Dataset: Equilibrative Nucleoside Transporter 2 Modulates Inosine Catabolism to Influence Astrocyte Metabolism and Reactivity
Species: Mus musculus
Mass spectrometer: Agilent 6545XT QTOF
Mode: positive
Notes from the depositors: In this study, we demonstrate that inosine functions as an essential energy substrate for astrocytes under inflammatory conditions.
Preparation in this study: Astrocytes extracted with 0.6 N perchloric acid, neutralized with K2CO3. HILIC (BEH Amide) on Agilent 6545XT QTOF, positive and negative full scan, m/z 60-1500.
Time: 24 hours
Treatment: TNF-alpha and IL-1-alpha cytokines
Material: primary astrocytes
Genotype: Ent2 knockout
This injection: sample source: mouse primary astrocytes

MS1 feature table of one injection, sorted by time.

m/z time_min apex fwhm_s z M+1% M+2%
111.080 7.59 5.8e2 29 - - -
624.443 7.60 8.4e2 5 - - -
624.568 7.60 4.7e2 4 - - -
153.138 7.60 3.0e2 4 - - -
716.077 7.61 7.5e2 3 - - -
715.934 7.61 6.2e2 4 - - -
869.919 7.61 5.4e2 2 - - -
724.216 7.61 4.8e2 3 1 68 -
1001.094 7.62 1.5e3 4 1 78 -
1242.127 7.62 1.5e3 3 - - -
721.361 7.62 1.4e3 3 - - -
735.928 7.62 1.1e3 3 - - -
721.503 7.62 1.0e3 3 - - -
834.414 7.62 8.1e2 3 3 78 -
735.786 7.62 7.9e2 4 - - -
831.417 7.62 7.7e2 3 - - -
713.648 7.62 7.7e2 3 - - -
1247.123 7.62 7.6e2 2 - - -
1005.694 7.62 7.3e2 3 - - -
724.790 7.62 6.9e2 3 - - -
1013.697 7.62 6.8e2 3 1 63 -
838.248 7.62 6.7e2 3 - - -
1030.495 7.62 6.7e2 2 - - -
724.645 7.62 6.6e2 4 - - -
721.648 7.62 6.6e2 2 - - -
736.356 7.62 6.6e2 3 - - -
730.938 7.62 6.3e2 2 - - -
871.411 7.62 6.3e2 3 - - -
1029.692 7.62 6.1e2 3 1 75 -
724.930 7.62 6.0e2 3 - - -
715.791 7.62 5.9e2 3 - - -
724.503 7.62 5.8e2 4 - - -
626.814 7.62 5.5e2 4 - - -
1009.099 7.62 5.4e2 2 - - -
862.581 7.62 5.3e2 2 3 125 -
1009.497 7.62 5.0e2 2 - - -
855.411 7.62 4.9e2 2 - - -
1034.891 7.62 4.9e2 2 - - -
844.748 7.62 4.9e2 3 3 175 -
1247.371 7.62 4.8e2 3 - - -
1035.294 7.62 4.7e2 2 - - -
735.642 7.62 4.6e2 3 - - -
1013.095 7.62 4.5e2 2 - - -
838.415 7.62 4.5e2 2 - - -
1006.097 7.62 4.5e2 2 - - -
875.575 7.62 4.1e2 2 - - -
1029.492 7.62 4.0e2 2 - - -
871.578 7.62 4.0e2 3 - - -
1045.489 7.62 3.7e2 2 - - -
727.222 7.62 3.7e2 3 - - -
1000.695 7.62 3.3e2 2 - - -
739.786 7.62 3.3e2 3 - - -
375.097 7.62 3.0e2 6 - - -
1018.897 7.62 3.0e2 2 - - -
391.284 7.62 2.6e2 4 - - -
841.086 7.63 1.5e3 3 3 76 -
721.218 7.63 1.4e3 4 - - -
623.942 7.63 1.4e3 4 - - -
858.248 7.63 1.3e3 3 3 131 -
720.930 7.63 1.3e3 3 - - -
624.319 7.63 1.3e3 4 - - -
1001.498 7.63 1.2e3 3 1 80 -
621.946 7.63 1.2e3 3 - - -
1029.893 7.63 1.0e3 3 - - -
1000.894 7.63 1.0e3 3 1 82 58
1030.093 7.63 1.0e3 3 - - -
1001.698 7.63 1.0e3 4 1 65 -
736.070 7.63 9.9e2 3 - - -
1030.295 7.63 9.1e2 3 - - -
1014.298 7.63 8.9e2 3 - - -
715.645 7.63 8.8e2 4 1 37 -
736.215 7.63 8.4e2 3 - - -
1005.494 7.63 8.3e2 3 - - -
712.788 7.63 8.2e2 3 1 70 -
716.217 7.63 8.2e2 4 - - -
1005.895 7.63 7.3e2 3 - - -
1014.098 7.63 7.3e2 3 - - -
1014.499 7.63 7.2e2 3 - - -
858.079 7.63 6.8e2 2 3 240 -
1241.123 7.63 6.8e2 2 - - -
725.075 7.63 6.1e2 2 - - -
1013.497 7.63 6.0e2 3 - - -
730.794 7.63 5.9e2 2 - - -
1008.899 7.63 5.9e2 2 - - -
834.247 7.63 5.6e2 3 3 142 -
623.815 7.63 5.3e2 6 - - -
1013.298 7.63 5.1e2 3 - - -
715.212 7.63 5.1e2 4 - - -
1034.492 7.63 4.7e2 2 - - -
1034.692 7.63 4.7e2 3 - - -
718.642 7.63 4.7e2 2 - - -
1026.494 7.63 4.6e2 2 - - -
718.785 7.63 4.5e2 4 - - -
1045.689 7.63 4.4e2 2 - - -
840.750 7.63 4.4e2 2 - - -
720.790 7.63 4.3e2 3 - - -
627.066 7.63 4.2e2 3 - - -
859.577 7.63 4.0e2 2 - - -
779.792 7.63 3.6e2 4 - - -
1009.697 7.63 3.5e2 2 - - -
871.745 7.63 3.5e2 2 - - -
137.097 7.63 3.4e2 11 - - -
854.415 7.63 2.8e2 2 - - -
715.500 7.64 1.0e3 3 1 43 -
840.917 7.64 9.5e2 3 3 151 -
715.357 7.64 9.3e2 5 1 62 -
838.080 7.64 6.3e2 3 - - -
1013.895 7.64 5.8e2 3 - - -
724.360 7.64 4.6e2 3 - - -
736.500 7.64 4.6e2 2 - - -
862.415 7.64 4.5e2 2 3 122 -
844.580 7.64 3.5e2 2 3 149 -
626.939 7.65 5.0e2 4 - - -
552.393 7.65 4.3e2 4 - - -
205.035 7.65 4.2e2 20 - - -
869.749 7.65 3.2e2 3 - - -
235.060 7.65 3.0e2 4 - - -
182.081 7.66 3.7e2 14 - - -
73.085 7.68 3.8e2 7 - - -
195.123 7.68 2.8e2 3 - - -
124.076 7.69 4.1e2 6 - - -
175.119 7.70 4.4e2 39 - - -
250.987 7.70 4.1e2 73 - - -
108.080 7.70 3.1e2 4 - - -
121.040 7.70 2.5e2 3 - - -
124.085 7.70 2.5e2 5 - - -
125.071 7.71 2.7e2 6 - - -
116.071 7.73 3.5e2 6 - - -
623.318 7.74 4.0e2 3 - - -
712.221 7.75 1.0e3 4 - - -
712.077 7.75 8.4e2 3 - - -
712.506 7.75 7.9e2 4 - - -
206.653 7.75 5.9e2 14 - - -
830.754 7.75 4.3e2 3 - - -
712.649 7.75 4.0e2 3 - - -
143.154 7.75 3.6e2 10 - - -
391.284 7.75 2.8e2 5 - - -
830.921 7.75 4.2e2 3 - - -
251.982 7.75 3.7e2 6 - - -
195.138 7.75 2.9e2 4 - - -
246.181 7.76 7.2e2 8 - - -
712.364 7.76 7.1e2 4 - - -
99.044 7.79 4.8e2 72 - - -
121.040 7.81 3.5e2 11 - - -
195.122 7.82 3.9e2 2 - - -
99.099 7.82 3.0e2 4 - - -
391.284 7.82 2.5e2 11 - - -
73.085 7.83 4.3e2 13 - - -
128.070 7.85 4.3e2 25 - - -
129.102 7.85 2.7e2 4 - - -
109.064 7.86 4.1e2 11 - - -
183.102 7.86 2.3e2 3 - - -
116.071 7.87 3.8e2 28 - - -
153.138 7.88 4.2e2 22 - - -
100.076 7.89 4.5e2 18 - - -
147.169 7.89 3.7e2 32 - - -
112.076 7.89 3.6e2 14 - - -
105.954 7.89 3.0e2 13 - - -
113.060 7.90 3.6e2 16 - - -
164.929 7.90 2.6e2 4 - - -
94.065 7.90 3.5e2 8 - - -
99.100 7.90 3.0e2 12 - - -
714.476 7.91 4.9e2 3 - - -
143.154 7.91 3.4e2 8 - - -
235.060 7.92 2.5e2 3 - - -
108.080 7.92 2.4e2 3 - - -
223.046 7.93 2.9e2 3 - - -
132.076 7.94 3.1e2 10 - - -
125.071 7.95 4.5e2 21 - - -
129.102 7.95 4.1e2 15 - - -
182.081 7.96 3.5e2 15 - - -
165.054 7.96 3.4e2 5 - - -
105.954 7.98 3.3e2 8 - - -
714.644 8.00 1.2e3 21 - - -
779.246 8.00 5.5e2 24 - - -
123.055 8.00 2.8e2 3 - - -
124.076 8.01 4.3e2 9 - - -
954.740 8.02 4.2e2 14 - - -
107.086 8.02 3.1e2 25 - - -
857.270 8.03 1.1e3 15 - - -
413.264 8.03 2.8e2 5 - - -
121.064 8.03 2.6e2 3 - - -
714.479 8.04 6.8e2 15 - - -
953.190 8.04 4.4e2 14 - - -
156.139 8.04 3.9e2 8 - - -
108.081 8.04 3.3e2 6 - - -
1071.210 8.05 4.0e2 17 - - -
857.873 8.05 3.5e2 3 - - -
119.087 8.05 3.3e2 17 - - -
659.826 8.05 3.7e2 7 - - -
425.362 8.05 3.4e2 34 - - -
251.982 8.05 3.4e2 19 - - -
714.895 8.06 8.6e2 20 - - -
954.852 8.06 5.2e2 24 - - -
955.409 8.06 4.2e2 8 - - -
121.040 8.06 3.0e2 4 - - -
81.913 8.07 6.7e2 127 - - -
857.771 8.07 5.5e2 24 - - -
152.070 8.07 4.1e2 15 - - -
156.961 8.07 3.1e2 11 - - -
